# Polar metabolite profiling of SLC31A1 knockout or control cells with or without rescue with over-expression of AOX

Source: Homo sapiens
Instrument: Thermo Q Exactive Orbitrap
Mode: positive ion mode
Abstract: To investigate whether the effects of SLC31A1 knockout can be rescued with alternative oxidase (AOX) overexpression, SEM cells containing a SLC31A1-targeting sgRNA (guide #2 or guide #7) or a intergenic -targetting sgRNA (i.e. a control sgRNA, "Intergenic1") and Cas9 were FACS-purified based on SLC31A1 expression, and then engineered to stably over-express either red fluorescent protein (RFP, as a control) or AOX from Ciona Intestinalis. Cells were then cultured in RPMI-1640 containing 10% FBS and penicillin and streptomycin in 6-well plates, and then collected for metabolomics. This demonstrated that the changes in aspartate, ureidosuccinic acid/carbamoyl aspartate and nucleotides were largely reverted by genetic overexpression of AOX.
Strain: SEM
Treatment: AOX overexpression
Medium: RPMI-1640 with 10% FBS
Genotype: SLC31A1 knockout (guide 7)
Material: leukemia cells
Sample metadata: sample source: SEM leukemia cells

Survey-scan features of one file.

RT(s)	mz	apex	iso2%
571	84.064	6.5e4	-
573	427.104	3.6e5	-
573	149.023	3.3e5	-
573	71.073	3.3e5	-
573	158.154	3.0e5	-
573	263.049	2.6e5	-
573	353.122	1.1e5	-
573	461.358	8.8e4	-
573	95.060	8.8e4	-
573	159.186	7.9e4	-
573	420.318	7.4e4	-
574	871.193	2.0e5	-
574	340.111	1.1e5	-
574	296.131	1.0e5	-
574	115.123	8.9e4	-
574	425.043	7.8e4	-
576	242.126	3.8e5	-
576	114.091	3.2e5	-
576	222.029	2.7e5	-
576	321.053	2.0e5	-
576	463.088	2.0e5	-
576	348.074	1.9e5	-
576	76.458	1.6e5	-
576	345.104	1.0e5	-
577	184.094	2.1e5	-
577	186.053	2.1e5	-
577	173.201	2.0e5	-
577	376.025	1.5e5	-
577	172.072	1.2e5	-
577	298.096	1.1e5	-
577	261.071	1.1e5	-
577	421.334	8.5e4	-
577	154.044	7.4e4	-
577	96.044	7.2e4	-
579	184.046	2.7e5	-
579	148.067	1.8e5	-
579	306.074	1.5e5	-
579	340.027	1.3e5	-
579	543.026	1.2e5	-
579	238.092	9.4e4	-
579	144.077	5.6e4	-
579	412.107	5.3e4	-
580	189.196	3.2e5	-
580	122.096	1.9e5	-
580	478.083	1.5e5	-
582	378.068	2.1e5	-
582	602.155	1.2e5	-
582	214.091	9.5e4	-
583	136.061	2.9e5	-
583	140.011	2.1e5	-
583	195.003	1.7e5	-
583	336.139	1.2e5	-
583	222.097	8.1e4	-
583	161.165	7.2e4	-
583	129.066	6.9e4	-
585	356.086	2.1e5	-
585	308.097	1.7e5	-
585	219.098	1.4e5	-
585	262.092	1.1e5	-
585	259.092	9.4e4	-
585	221.113	7.8e4	-
585	376.134	7.3e4	-
585	154.050	7.0e4	-
585	142.050	6.3e4	-
585	203.066	6.3e4	-
585	165.114	5.9e4	-
585	289.103	5.1e4	-
586	320.060	3.1e5	-
586	368.117	1.3e5	-
586	622.027	1.0e5	-
586	633.080	9.3e4	-
586	194.045	8.2e4	-
586	162.055	6.8e4	-
586	320.072	6.4e4	-
586	480.133	5.7e4	-
586	290.098	5.1e4	-
586	177.066	4.9e4	-
588	932.096	2.4e5	-
588	214.071	2.1e5	-
588	600.049	1.9e5	-
588	491.032	1.9e5	-
588	245.077	1.4e5	-
588	128.143	1.4e5	-
588	331.065	1.3e5	-
588	148.054	1.2e5	-
588	441.162	9.3e4	-
588	576.174	7.6e4	-
588	341.097	6.7e4	-
588	161.129	6.7e4	-
588	216.087	6.6e4	-
588	264.090	6.3e4	-
588	343.112	6.1e4	-
588	84.064	5.7e4	-
589	203.103	3.7e5	-
589	506.013	1.8e5	-
589	273.119	1.7e5	-
589	201.087	1.3e5	-
589	425.128	9.5e4	-
589	186.096	8.2e4	-
589	556.148	7.1e4	-
